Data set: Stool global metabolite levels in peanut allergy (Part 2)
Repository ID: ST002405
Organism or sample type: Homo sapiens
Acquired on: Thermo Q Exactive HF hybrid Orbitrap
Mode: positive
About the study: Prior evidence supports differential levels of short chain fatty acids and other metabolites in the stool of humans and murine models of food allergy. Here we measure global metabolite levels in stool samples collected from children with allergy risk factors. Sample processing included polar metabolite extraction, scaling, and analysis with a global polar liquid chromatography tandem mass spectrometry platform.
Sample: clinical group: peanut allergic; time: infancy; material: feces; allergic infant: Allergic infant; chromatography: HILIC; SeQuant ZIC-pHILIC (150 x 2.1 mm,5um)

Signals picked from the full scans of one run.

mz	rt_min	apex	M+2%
164.0710	3.59	2.1e5	-
126.0918	3.59	1.9e5	-
196.1449	3.59	1.9e5	-
305.1509	3.59	1.7e5	-
303.0937	3.59	1.4e5	-
308.1676	3.62	4.2e5	-
181.1055	3.62	2.6e5	-
162.0917	3.62	2.2e5	-
374.2755	3.62	2.2e5	-
469.3508	3.62	1.5e5	-
513.2974	3.62	1.5e5	-
355.1879	3.62	1.4e5	-
486.3822	3.62	1.4e5	-
177.0551	3.62	1.4e5	-
225.1228	3.62	1.4e5	-
469.3554	3.62	1.3e5	-
210.0802	3.62	1.3e5	-
152.0710	3.65	9.2e5	-
184.0972	3.65	7.1e5	-
192.1600	3.65	3.1e5	-
214.1442	3.65	2.6e5	-
136.0761	3.65	2.5e5	-
190.0866	3.65	2.4e5	-
227.1278	3.65	1.7e5	-
318.0718	3.65	1.6e5	-
242.1134	3.65	1.6e5	-
303.0957	3.65	1.6e5	-
355.1851	3.65	1.4e5	-
513.3034	3.65	1.3e5	-
185.0925	3.65	1.3e5	-
121.0655	3.65	1.3e5	-
178.0867	3.65	1.2e5	-
204.1234	3.69	7.2e5	-
144.0811	3.69	5.9e5	-
158.0816	3.69	5.6e5	-
209.1176	3.69	3.5e5	-
191.1394	3.69	3.0e5	-
173.0751	3.69	2.9e5	-
174.1538	3.69	2.2e5	-
261.1245	3.69	2.2e5	-
442.3189	3.69	2.2e5	-
229.1556	3.69	1.6e5	-
369.1164	3.69	1.5e5	-
176.1169	3.69	1.5e5	-
253.1254	3.69	1.4e5	-
116.0710	3.69	1.4e5	-
234.1347	3.69	1.3e5	-
130.0867	3.69	1.2e5	-
124.0760	3.69	1.2e5	-
391.2089	3.72	7.5e5	-
152.1286	3.72	2.2e5	-
188.0745	3.72	2.2e5	-
318.0747	3.72	1.9e5	-
258.1505	3.72	1.6e5	-
195.0656	3.72	1.6e5	-
117.1027	3.75	5.5e5	-
303.1713	3.75	4.6e5	-
174.0709	3.75	2.1e5	-
225.1242	3.75	1.4e5	-
238.1083	3.75	1.2e5	-
261.1223	3.78	2.1e5	-
229.1543	3.78	1.9e5	-
219.1125	3.78	1.8e5	-
124.0762	3.78	1.8e5	-
143.1184	3.80	7.3e5	-
182.0816	3.80	3.5e5	-
142.0868	3.80	2.2e5	-
217.1548	3.83	8.9e5	-
183.1132	3.83	6.5e5	-
135.1020	3.83	6.1e5	-
165.0485	3.83	5.3e5	-
171.0783	3.83	5.1e5	-
171.1131	3.83	4.3e5	-
144.9825	3.83	3.6e5	-
172.0710	3.83	2.9e5	-
152.1284	3.83	2.9e5	-
196.0964	3.83	2.4e5	-
152.0170	3.83	1.8e5	-
88.0763	3.83	1.7e5	-
164.0710	3.83	1.5e5	-
369.1200	3.83	1.5e5	-
103.0871	3.85	2.5e5	-
146.9806	3.85	1.4e5	-
227.1287	3.85	1.3e5	-
307.1663	3.88	8.7e5	-
319.1671	3.88	3.2e5	-
231.1350	3.88	1.8e5	-
238.0721	3.88	1.5e5	-
236.1850	3.88	1.3e5	-
160.0972	3.90	9.3e5	-
167.9938	3.90	2.2e5	-
345.1408	3.90	1.8e5	-
466.2034	3.90	1.7e5	-
222.1128	3.90	1.5e5	-
271.0799	3.90	1.5e5	-
380.1717	3.90	1.3e5	-
288.1066	3.90	1.3e5	-
213.0983	3.92	4.3e5	-
219.1137	3.92	2.5e5	-
154.0866	3.92	2.3e5	-
